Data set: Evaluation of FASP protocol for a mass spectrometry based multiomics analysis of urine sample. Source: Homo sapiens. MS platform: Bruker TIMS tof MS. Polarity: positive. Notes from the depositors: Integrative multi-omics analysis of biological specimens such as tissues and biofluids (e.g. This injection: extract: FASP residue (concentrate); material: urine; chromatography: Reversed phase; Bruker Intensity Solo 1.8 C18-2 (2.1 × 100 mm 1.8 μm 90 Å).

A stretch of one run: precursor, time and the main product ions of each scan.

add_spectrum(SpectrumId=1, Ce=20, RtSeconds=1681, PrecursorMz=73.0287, productMz=np.array([50.5496,51.4228,59.9601,67.6397]), h=np.array([100,100,100,100]))

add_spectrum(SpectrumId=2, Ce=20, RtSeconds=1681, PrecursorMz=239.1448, productMz=np.array([41.0377,45.0329,83.0052,85.9549,87.9495,102.9699,139.8865,166.8987,210.1244,222.1226]), h=np.array([33,100,41,7,7,36,7,7,39,23]))

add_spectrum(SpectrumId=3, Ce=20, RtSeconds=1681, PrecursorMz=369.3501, productMz=np.array([45.0322,88.0468,151.9437,171.8899,188.0799,227.1231,309.9556]), h=np.array([100,16,16,16,16,89,71]))

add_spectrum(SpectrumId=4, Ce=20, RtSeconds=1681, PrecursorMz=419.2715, productMz=np.array([53.0838,70.0102,92.8747,122.9669,185.1213,233.9129,269.1193,341.2379]), h=np.array([18,18,18,18,18,72,18,100]))

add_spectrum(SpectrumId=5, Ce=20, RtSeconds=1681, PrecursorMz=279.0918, productMz=np.array([55.9327,56.9413,73.0288,114.9840,117.9336,136.9443,145.0152,158.9740,201.0460,218.0886]), h=np.array([100,50,37,41,30,40,31,32,47,43]))

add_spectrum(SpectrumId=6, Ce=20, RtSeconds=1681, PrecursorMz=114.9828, productMz=np.array([56.9413,58.9928,75.3366,77.8150,88.2652,92.4995,93.5059,103.8059,105.4522,106.1247]), h=np.array([100,9,9,9,9,9,9,9,9,9]))

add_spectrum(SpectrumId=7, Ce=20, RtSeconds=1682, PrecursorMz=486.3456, productMz=np.array([55.9429,247.2065,302.3578,305.8772,363.8421]), h=np.array([25,100,25,25,61]))

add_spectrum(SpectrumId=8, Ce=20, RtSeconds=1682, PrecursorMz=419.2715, productMz=np.array([57.0697,170.0321,218.9454,268.0709,277.9205,359.2560,366.8079,379.9648,382.7755,419.2746]), h=np.array([43,11,40,11,11,27,11,62,11,100]))

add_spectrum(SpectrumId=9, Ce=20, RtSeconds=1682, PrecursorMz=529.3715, productMz=np.array([61.8935,103.8732,133.0843,144.0514,157.1212,254.1568,347.8662,359.2499,395.3861,441.3217]), h=np.array([24,24,100,24,24,24,89,95,66,50]))

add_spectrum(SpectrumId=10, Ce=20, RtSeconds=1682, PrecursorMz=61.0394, productMz=np.array([43.9839]), h=np.array([100]))

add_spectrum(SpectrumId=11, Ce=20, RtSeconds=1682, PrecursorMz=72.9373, productMz=np.array([59.0580,61.4220,72.9362]), h=np.array([26,26,100]))

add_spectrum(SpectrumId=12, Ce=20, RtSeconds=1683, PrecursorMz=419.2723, productMz=np.array([86.9017,88.0055,102.0709,192.8850,197.9135,200.9517,209.9036,300.8130,363.7945,419.2740]), h=np.array([10,10,10,48,10,48,40,25,37,100]))

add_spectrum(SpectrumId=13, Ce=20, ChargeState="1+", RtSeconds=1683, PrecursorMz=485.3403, productMz=np.array([46.0636,57.0702,109.9572,117.0680,126.0503,135.0789,165.0884,178.1130,271.1522,388.8321]), h=np.array([87,90,15,68,62,57,15,78,100,48]))

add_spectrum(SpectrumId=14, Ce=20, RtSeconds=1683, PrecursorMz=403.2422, productMz=np.array([147.8527,343.1949,403.2397]), h=np.array([11,33,100]))

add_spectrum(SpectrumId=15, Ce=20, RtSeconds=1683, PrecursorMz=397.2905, productMz=np.array([43.0166,45.0334,83.9010,193.9316,222.8797,253.1353,276.9833,277.8232,353.9953,355.3206]), h=np.array([20,100,4,4,9,19,11,18,13,5]))

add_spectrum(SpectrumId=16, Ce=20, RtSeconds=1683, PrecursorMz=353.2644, productMz=np.array([57.0724,58.8987,132.8886,148.0133,156.9718,181.8342,199.2557,214.2136,311.9571]), h=np.array([100,17,67,17,81,17,17,17,77]))

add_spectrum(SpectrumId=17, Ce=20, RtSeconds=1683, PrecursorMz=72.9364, productMz=np.array([55.9322]), h=np.array([100]))

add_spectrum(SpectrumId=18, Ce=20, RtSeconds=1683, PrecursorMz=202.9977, productMz=np.array([40.9715,56.9424,66.8561,82.7461,122.7944,140.4615,168.6822]), h=np.array([100,98,18,18,18,18,18]))

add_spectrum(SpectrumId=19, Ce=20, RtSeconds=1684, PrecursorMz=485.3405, productMz=np.array([59.0481,78.9029,87.0454,180.8395,220.0518,345.1100,359.2033,382.8618,385.7209,408.8561]), h=np.array([69,12,100,12,81,12,88,41,12,60]))

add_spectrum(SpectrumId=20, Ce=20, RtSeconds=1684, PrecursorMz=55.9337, productMz=np.array([55.9320]), h=np.array([100]))

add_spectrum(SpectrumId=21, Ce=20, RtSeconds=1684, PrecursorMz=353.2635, productMz=np.array([45.0338,55.0532,71.0834,73.0285,147.0782,180.0941,186.0677,190.0795,194.2097,214.8674]), h=np.array([100,45,45,40,40,10,9,43,9,9]))

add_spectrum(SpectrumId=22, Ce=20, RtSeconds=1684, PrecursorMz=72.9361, productMz=np.array([54.4216,72.9380]), h=np.array([64,100]))

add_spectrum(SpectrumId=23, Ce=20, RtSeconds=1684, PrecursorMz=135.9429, productMz=np.array([59.0798,60.8616,62.0098,113.7571,125.6392]), h=np.array([90,90,90,90,100]))

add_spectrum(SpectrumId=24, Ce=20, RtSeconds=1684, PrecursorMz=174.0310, productMz=np.array([42.8960,65.7249,80.4603,95.3264,111.6547,158.0050]), h=np.array([100,100,100,100,100,100]))

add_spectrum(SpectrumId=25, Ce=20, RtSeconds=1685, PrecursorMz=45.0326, productMz=np.array([41.1397,43.3854]), h=np.array([100,100]))

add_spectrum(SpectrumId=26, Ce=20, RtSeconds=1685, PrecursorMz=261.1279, productMz=np.array([128.9280,141.9578,168.9855,261.1276]), h=np.array([17,15,9,100]))

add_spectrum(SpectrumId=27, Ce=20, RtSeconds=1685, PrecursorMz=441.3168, productMz=np.array([41.9054,86.8680,117.8842,121.0639,122.0669,165.0866,271.1452,289.9568,292.9159,312.3438]), h=np.array([19,19,19,72,96,62,100,60,89,94]))

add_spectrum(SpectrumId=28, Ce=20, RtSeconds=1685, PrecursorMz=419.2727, productMz=np.array([61.9529,131.8556,228.8417,233.1247,250.0045,275.1813,301.0146,326.9432,385.3506,419.2774]), h=np.array([10,10,10,10,10,10,42,10,10,100]))

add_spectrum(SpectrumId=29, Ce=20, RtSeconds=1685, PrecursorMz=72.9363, productMz=np.array([46.0654,55.9345,68.1993]), h=np.array([14,100,14]))

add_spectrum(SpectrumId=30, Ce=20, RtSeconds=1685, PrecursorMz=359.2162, productMz=np.array([43.0538,134.9631,188.0497,359.2181]), h=np.array([100,65,13,94]))

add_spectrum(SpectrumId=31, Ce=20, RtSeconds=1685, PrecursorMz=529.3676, productMz=np.array([57.0710,60.0331,71.0847,104.0847,166.1118,223.8853,279.3477,404.2343,409.8337,461.0306]), h=np.array([68,15,100,15,15,52,15,39,50,15]))

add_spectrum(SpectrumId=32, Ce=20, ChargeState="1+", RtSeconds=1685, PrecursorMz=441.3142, productMz=np.array([43.0554,45.0327,85.1043,121.0627,133.0838,165.0879,227.1242,271.1458,273.2164,291.2267]), h=np.array([44,100,33,19,34,26,24,33,24,14]))

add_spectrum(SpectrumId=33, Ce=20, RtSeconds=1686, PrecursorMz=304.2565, productMz=np.array([56.9645,57.0690,82.9406,121.0621,199.0355,200.7717,219.1135,246.7349,250.0072,260.0616]), h=np.array([66,100,16,95,72,16,16,16,90,16]))

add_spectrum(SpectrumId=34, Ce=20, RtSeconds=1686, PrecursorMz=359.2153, productMz=np.array([71.0859,132.8248,156.9597,226.8847,240.9409,292.8948,314.7953,318.2290]), h=np.array([70,16,16,84,91,100,16,16]))

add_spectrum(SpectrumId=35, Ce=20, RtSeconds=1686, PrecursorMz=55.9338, productMz=np.array([40.9072,45.5400,55.9337]), h=np.array([10,10,100]))

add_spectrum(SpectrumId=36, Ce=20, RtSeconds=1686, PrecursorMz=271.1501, productMz=np.array([41.0390,43.0196,45.0331,55.9333,131.9174,150.0471,193.9010,241.9830,254.2433,255.2482]), h=np.array([100,100,64,45,47,16,16,49,71,84]))

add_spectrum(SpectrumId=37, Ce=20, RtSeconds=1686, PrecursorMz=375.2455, productMz=np.array([62.0543,73.8921,146.1605,218.8645,270.8754,284.8780,375.2462]), h=np.array([6,6,6,24,23,25,100]))

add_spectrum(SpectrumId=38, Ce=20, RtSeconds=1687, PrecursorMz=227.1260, productMz=np.array([41.0381,48.9533,53.0388,55.9337,159.0459,200.8251,201.1077]), h=np.array([71,11,39,100,11,11,45]))

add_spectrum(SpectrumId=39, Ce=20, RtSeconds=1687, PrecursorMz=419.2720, productMz=np.array([142.9465,151.9321,220.2317,316.3784,419.2718]), h=np.array([40,8,8,8,100]))

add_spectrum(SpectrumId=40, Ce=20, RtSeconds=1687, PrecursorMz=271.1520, productMz=np.array([43.0529,45.0326,55.0540,207.9071,231.0344,236.1268,254.2477]), h=np.array([43,100,53,12,40,12,47]))

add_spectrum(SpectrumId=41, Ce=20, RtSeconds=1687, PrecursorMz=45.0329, productMz=np.array([43.4185]), h=np.array([100]))

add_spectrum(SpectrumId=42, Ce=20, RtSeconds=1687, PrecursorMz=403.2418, productMz=np.array([58.8890,89.9058,92.0043,113.9738,175.0339,286.9058,290.0292,294.0150,346.2613,403.2456]), h=np.array([19,17,17,63,100,92,17,17,17,73]))

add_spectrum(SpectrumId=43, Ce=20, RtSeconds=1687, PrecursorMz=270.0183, productMz=np.array([70.9590,106.0599,249.8455]), h=np.array([100,20,20]))

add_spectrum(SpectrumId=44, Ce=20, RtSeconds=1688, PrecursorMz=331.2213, productMz=np.array([55.9346,57.0569,129.9139,149.9030,163.9754,174.0043,183.9102,196.9400,253.0030,331.2166]), h=np.array([66,57,87,67,50,61,55,76,56,100]))

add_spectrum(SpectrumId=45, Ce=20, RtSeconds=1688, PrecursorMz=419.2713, productMz=np.array([45.0342,60.0429,61.0398,66.9409,198.9763,260.8751,288.0038,310.8839,406.6799,419.2704]), h=np.array([100,18,38,18,18,54,18,76,18,28]))

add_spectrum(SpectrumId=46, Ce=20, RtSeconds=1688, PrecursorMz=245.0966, productMz=np.array([41.0388,56.9635,60.9009,71.8807,106.8903,186.1187]), h=np.array([100,77,16,16,16,79]))

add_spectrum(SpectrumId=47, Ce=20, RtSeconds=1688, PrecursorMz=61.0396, productMz=np.array([45.4976]), h=np.array([100]))

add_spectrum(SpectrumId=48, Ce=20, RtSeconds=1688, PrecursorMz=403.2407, productMz=np.array([145.8566,294.1363,354.7475,403.2406]), h=np.array([25,25,25,100]))

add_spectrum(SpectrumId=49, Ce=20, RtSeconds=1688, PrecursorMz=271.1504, productMz=np.array([40.0256,41.0372,43.0177,120.9517,132.9030,167.1811,176.1652,189.1851,192.9435,243.2451]), h=np.array([73,100,76,43,49,13,13,13,13,18]))

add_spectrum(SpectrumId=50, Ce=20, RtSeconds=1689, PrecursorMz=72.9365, productMz=np.array([52.7910,54.4413,55.9364]), h=np.array([35,35,100]))

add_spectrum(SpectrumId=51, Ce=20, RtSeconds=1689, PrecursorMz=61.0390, productMz=np.array([43.9504]), h=np.array([100]))

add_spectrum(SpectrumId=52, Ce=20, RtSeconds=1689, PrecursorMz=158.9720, productMz=np.array([45.0323,51.4927,56.9411,70.9564,96.2123,103.7931,133.6611,155.4863]), h=np.array([11,11,100,69,11,11,12,11]))

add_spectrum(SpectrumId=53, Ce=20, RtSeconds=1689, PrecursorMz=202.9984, productMz=np.array([81.7540,99.6574,120.4095,121.3600,124.9741,135.5356,138.1815,192.5028,194.1505]), h=np.array([100,100,100,100,100,100,100,100,100]))

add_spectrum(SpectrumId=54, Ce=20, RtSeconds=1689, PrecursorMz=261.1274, productMz=np.array([40.9687,90.9473,114.9403,115.0044,130.9943,149.9062,249.0511,261.1266]), h=np.array([48,37,9,9,9,31,9,100]))

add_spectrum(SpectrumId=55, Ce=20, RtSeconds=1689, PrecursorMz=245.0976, productMz=np.array([57.0704,74.0046,99.9354,186.9459]), h=np.array([100,74,17,72]))

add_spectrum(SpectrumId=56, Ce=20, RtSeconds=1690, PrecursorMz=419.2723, productMz=np.array([47.0370,92.0164,224.1488,292.9864,301.8347,329.8455,366.8621,402.1600]), h=np.array([47,47,47,47,100,47,47,47]))

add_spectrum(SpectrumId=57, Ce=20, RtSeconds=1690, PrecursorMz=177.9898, productMz=np.array([78.4123,95.5321,106.5493,119.9202,134.0048,154.5060]), h=np.array([100,100,100,100,100,100]))

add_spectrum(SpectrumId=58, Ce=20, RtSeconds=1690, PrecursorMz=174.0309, productMz=np.array([55.9332,80.4983,101.8345,111.4090,121.3496]), h=np.array([100,16,16,16,16]))

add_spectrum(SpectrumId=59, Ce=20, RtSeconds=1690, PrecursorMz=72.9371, productMz=np.array([57.0771,59.2345,72.9367]), h=np.array([50,50,100]))

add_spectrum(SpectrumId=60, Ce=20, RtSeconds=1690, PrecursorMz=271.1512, productMz=np.array([45.0363,46.0642,57.0687,61.0398,128.9927,169.8581,180.9814,196.9242,210.9660,228.9681]), h=np.array([100,74,85,90,15,66,71,15,80,48]))

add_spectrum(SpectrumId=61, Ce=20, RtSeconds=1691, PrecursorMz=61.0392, productMz=np.array([40.8378]), h=np.array([100]))

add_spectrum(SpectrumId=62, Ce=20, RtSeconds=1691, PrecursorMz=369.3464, productMz=np.array([43.0588,45.0323,57.0688,71.0844,74.0949,89.8670,121.0636,143.9646,227.1262,305.1320]), h=np.array([28,100,73,50,8,8,32,8,21,26]))

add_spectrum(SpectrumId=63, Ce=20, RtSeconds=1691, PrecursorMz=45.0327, productMz=np.array([41.4528]), h=np.array([100]))

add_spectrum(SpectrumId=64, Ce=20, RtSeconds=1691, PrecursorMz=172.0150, productMz=np.array([54.1448,93.6032,95.6919,131.4300,147.5471]), h=np.array([100,100,100,100,100]))

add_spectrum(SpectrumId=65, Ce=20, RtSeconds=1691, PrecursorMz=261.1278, productMz=np.array([41.0379,43.0108,167.9333,185.9367,212.0891,227.2610,261.1269]), h=np.array([60,17,44,43,73,11,100]))

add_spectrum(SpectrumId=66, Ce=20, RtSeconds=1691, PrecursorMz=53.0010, productMz=np.array([40.5191,42.7253,48.7402]), h=np.array([100,100,100]))

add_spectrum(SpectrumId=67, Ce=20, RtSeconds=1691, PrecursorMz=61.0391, productMz=np.array([41.9379]), h=np.array([100]))

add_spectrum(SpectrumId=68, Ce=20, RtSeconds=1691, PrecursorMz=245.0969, productMz=np.array([43.0422,48.0426,59.0170,71.0835,198.1435,245.0936]), h=np.array([40,10,10,100,10,60]))

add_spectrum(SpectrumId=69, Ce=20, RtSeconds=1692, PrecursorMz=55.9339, productMz=np.array([55.9344]), h=np.array([100]))

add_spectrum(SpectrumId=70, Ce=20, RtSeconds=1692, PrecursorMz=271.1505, productMz=np.array([79.0532,132.0867,156.0194,241.0384,254.2419]), h=np.array([30,18,90,100,38]))

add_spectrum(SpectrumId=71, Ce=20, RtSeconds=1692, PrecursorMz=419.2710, productMz=np.array([43.0279,130.9766,212.9548,246.9814,343.2671,359.2198,378.9998,379.8843,391.7388,419.2715]), h=np.array([7,41,24,19,7,17,15,7,7,100]))

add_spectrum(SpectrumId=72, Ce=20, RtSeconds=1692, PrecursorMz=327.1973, productMz=np.array([45.0315,132.9028,133.9611,158.8755,183.0103,183.9104,190.9431,207.0920,237.9659]), h=np.array([100,74,20,20,20,74,37,20,20]))

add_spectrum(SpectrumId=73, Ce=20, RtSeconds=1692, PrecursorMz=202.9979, productMz=np.array([55.9331,56.9421,59.2418,88.4130,107.3067,130.9766]), h=np.array([100,100,24,24,24,89]))

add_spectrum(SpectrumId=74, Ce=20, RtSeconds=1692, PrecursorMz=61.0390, productMz=np.array([54.2258]), h=np.array([100]))

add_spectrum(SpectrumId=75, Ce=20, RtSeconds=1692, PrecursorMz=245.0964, productMz=np.array([41.9074,42.0417,67.9337,117.9798,169.0498,171.9394,185.0401,193.2187,245.0965]), h=np.array([19,100,65,19,19,19,19,19,71]))

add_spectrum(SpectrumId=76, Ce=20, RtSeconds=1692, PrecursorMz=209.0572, productMz=np.array([120.0443,120.1337,168.9413,170.9310]), h=np.array([100,19,77,19]))

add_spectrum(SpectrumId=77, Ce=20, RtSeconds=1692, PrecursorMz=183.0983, productMz=np.array([43.0175,45.4636,71.6184,97.7881,111.3526]), h=np.array([100,13,13,13,13]))

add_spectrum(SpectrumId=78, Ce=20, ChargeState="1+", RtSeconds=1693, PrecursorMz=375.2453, productMz=np.array([148.9574,204.2609,253.8937,254.1143,297.1331,315.8307,375.2476]), h=np.array([13,4,14,4,18,4,100]))

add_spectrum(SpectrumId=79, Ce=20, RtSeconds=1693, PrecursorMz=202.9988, productMz=np.array([55.9336,56.9407,88.3775,114.9810,115.3721,127.3361,187.2746,192.5769]), h=np.array([93,98,21,100,21,21,21,21]))

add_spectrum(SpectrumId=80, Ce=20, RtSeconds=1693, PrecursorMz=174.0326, productMz=np.array([45.7779,51.1324,58.0635,125.2061]), h=np.array([35,35,100,35]))

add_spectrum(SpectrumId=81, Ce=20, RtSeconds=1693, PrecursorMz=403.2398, productMz=np.array([48.9973,52.0786,63.0887,111.9940,240.0794,323.8691,403.2379]), h=np.array([12,12,12,50,79,51,100]))

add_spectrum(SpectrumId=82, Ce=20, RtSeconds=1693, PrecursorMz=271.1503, productMz=np.array([128.0750,162.9747,178.0099,220.9834,254.2444,256.9508]), h=np.array([22,22,22,22,100,22]))

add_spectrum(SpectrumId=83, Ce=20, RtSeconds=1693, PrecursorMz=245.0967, productMz=np.array([57.0699,71.0914,189.8407]), h=np.array([75,100,16]))

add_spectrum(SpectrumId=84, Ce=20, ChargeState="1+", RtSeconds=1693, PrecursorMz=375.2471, productMz=np.array([68.0215,71.0862,99.0371,176.9881,177.9261,341.0721,375.2445]), h=np.array([16,10,2,2,2,2,100]))

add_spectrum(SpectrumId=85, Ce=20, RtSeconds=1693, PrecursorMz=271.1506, productMz=np.array([40.9957,50.9146,51.0232,57.0684,83.0841,114.0255,143.0759,178.9212,221.9194]), h=np.array([8,8,47,100,42,8,8,21,42]))

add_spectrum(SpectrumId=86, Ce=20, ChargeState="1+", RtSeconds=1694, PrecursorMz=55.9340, productMz=np.array([55.9337]), h=np.array([100]))

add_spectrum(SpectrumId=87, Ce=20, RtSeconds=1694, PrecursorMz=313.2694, productMz=np.array([52.5082,62.3618,71.7888,178.9356,281.5376,301.8279]), h=np.array([24,24,24,100,24,24]))

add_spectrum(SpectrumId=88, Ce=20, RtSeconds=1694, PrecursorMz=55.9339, productMz=np.array([55.9341]), h=np.array([100]))

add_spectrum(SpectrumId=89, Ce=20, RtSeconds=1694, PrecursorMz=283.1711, productMz=np.array([43.0541,45.0323,57.0691,73.0287,82.0738,107.0819,128.1083,177.9873,226.2151,240.2598]), h=np.array([68,100,28,43,23,25,19,23,23,25]))

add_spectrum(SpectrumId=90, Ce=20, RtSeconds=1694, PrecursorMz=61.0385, productMz=np.array([54.2999]), h=np.array([100]))

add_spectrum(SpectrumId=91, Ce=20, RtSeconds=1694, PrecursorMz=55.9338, productMz=np.array([55.9345]), h=np.array([100]))

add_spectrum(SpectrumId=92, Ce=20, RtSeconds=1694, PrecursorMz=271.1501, productMz=np.array([78.0481,198.0727,198.9984,254.2573]), h=np.array([56,56,56,100]))

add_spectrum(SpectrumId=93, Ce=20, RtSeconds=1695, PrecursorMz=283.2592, productMz=np.array([45.0342,55.0539,56.0592,73.0285,83.0841,110.0691,132.9950,161.9805,212.1487,255.1354]), h=np.array([80,68,50,50,66,54,77,59,100,82]))

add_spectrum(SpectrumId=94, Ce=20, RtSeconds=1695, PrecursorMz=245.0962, productMz=np.array([41.0381,76.0768,93.9777,103.0387]), h=np.array([100,80,14,14]))

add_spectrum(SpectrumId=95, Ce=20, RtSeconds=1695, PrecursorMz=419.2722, productMz=np.array([168.9615,176.9839,205.9328,208.8009,224.9108,235.0023,294.9322,353.2623,360.2130,419.2749]), h=np.array([38,11,49,11,33,43,19,39,65,100]))

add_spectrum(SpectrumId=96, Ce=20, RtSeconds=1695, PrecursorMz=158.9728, productMz=np.array([56.9423,59.0486,121.1246,121.9598]), h=np.array([100,41,13,13]))

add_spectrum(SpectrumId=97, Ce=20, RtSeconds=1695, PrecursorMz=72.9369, productMz=np.array([56.3138]), h=np.array([100]))

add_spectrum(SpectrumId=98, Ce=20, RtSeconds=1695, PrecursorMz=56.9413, productMz=np.array([40.4311]), h=np.array([100]))

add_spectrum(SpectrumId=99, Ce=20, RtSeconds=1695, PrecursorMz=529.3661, productMz=np.array([61.0395,74.0680,98.0370,335.2545,347.0101,366.9390,367.8019,404.2305,441.3148,445.2953]), h=np.array([90,85,17,100,33,46,48,62,79,83]))

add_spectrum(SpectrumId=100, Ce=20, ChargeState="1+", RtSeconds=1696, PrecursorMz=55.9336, productMz=np.array([55.9333]), h=np.array([100]))

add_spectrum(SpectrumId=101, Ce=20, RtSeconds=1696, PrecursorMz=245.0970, productMz=np.array([43.0538,70.0496,88.0586,106.9423,185.9816]), h=np.array([56,18,18,18,100]))

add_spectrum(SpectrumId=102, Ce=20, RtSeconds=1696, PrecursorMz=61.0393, productMz=np.array([47.2096]), h=np.array([100]))

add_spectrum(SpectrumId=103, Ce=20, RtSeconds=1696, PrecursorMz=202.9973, productMz=np.array([40.9695,55.0227,56.6694,58.7323,70.6058,80.6098,93.7371]), h=np.array([100,26,26,26,26,26,26]))

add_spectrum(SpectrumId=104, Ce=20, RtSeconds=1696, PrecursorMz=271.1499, productMz=np.array([55.0551,59.0498,130.9798,150.9336,175.0546,184.1042,194.0084,227.9483,238.8883,254.2438]), h=np.array([27,100,86,81,42,31,38,45,46,76]))

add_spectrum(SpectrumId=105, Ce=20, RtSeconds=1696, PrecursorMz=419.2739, productMz=np.array([93.9563,141.1648,180.8453,243.8428,258.1444,331.7580,358.8734,419.2725]), h=np.array([15,79,62,79,46,15,51,100]))

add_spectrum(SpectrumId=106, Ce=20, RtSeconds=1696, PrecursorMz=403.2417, productMz=np.array([122.9059,164.8138,181.0932,215.1301,281.3056,296.8544,326.3438,381.0677,403.2406]), h=np.array([16,16,16,16,16,100,18,16,84]))

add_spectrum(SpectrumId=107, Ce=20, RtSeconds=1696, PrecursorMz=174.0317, productMz=np.array([128.8731,137.9691,147.8527,149.9798]), h=np.array([100,100,100,100]))

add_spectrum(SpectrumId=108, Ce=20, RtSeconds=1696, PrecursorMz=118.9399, productMz=np.array([56.9417,74.4227,85.1422,85.8500,89.5128]), h=np.array([100,30,30,30,30]))

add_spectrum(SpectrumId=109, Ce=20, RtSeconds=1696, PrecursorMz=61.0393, productMz=np.array([51.8180]), h=np.array([100]))

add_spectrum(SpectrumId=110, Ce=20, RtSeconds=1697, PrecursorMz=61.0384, productMz=np.array([60.5212]), h=np.array([100]))

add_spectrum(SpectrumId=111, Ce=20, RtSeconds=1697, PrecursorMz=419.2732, productMz=np.array([40.9685,79.0818,108.0798,137.1819,145.0285,234.8581,248.7932,270.8423,383.1477,419.2700]), h=np.array([8,8,8,8,33,8,8,29,8,100]))

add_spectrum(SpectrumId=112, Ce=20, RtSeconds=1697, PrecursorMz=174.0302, productMz=np.array([43.8067,44.9914,72.2583,93.3601,133.2163,170.5613]), h=np.array([19,100,19,19,19,19]))

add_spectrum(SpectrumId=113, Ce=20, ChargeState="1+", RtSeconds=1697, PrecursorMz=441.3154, productMz=np.array([43.0545,57.0694,61.0385,154.9361,165.0892,177.1077,249.9846,289.2054,292.2335,310.9837]), h=np.array([75,100,68,9,66,20,9,9,44,9]))

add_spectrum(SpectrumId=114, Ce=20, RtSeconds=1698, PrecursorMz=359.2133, productMz=np.array([103.1408,106.0632,193.9946,210.2388,235.9185,246.8159,256.8954,262.0144,311.1611]), h=np.array([26,26,57,26,69,49,26,100,26]))

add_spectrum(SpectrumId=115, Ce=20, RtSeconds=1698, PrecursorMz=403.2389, productMz=np.array([43.9358,86.1167,134.1047,168.1152,256.9508,307.8436,403.2397]), h=np.array([9,9,39,9,9,30,100]))

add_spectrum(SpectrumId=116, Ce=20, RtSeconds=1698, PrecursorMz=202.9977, productMz=np.array([56.9419,72.6865,77.2779,108.6017,158.2620]), h=np.array([100,20,20,20,20]))

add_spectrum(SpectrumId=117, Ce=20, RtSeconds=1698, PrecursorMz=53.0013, productMz=np.array([43.4372]), h=np.array([100]))

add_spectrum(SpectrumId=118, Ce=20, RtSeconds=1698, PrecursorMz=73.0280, productMz=np.array([62.3221]), h=np.array([100]))
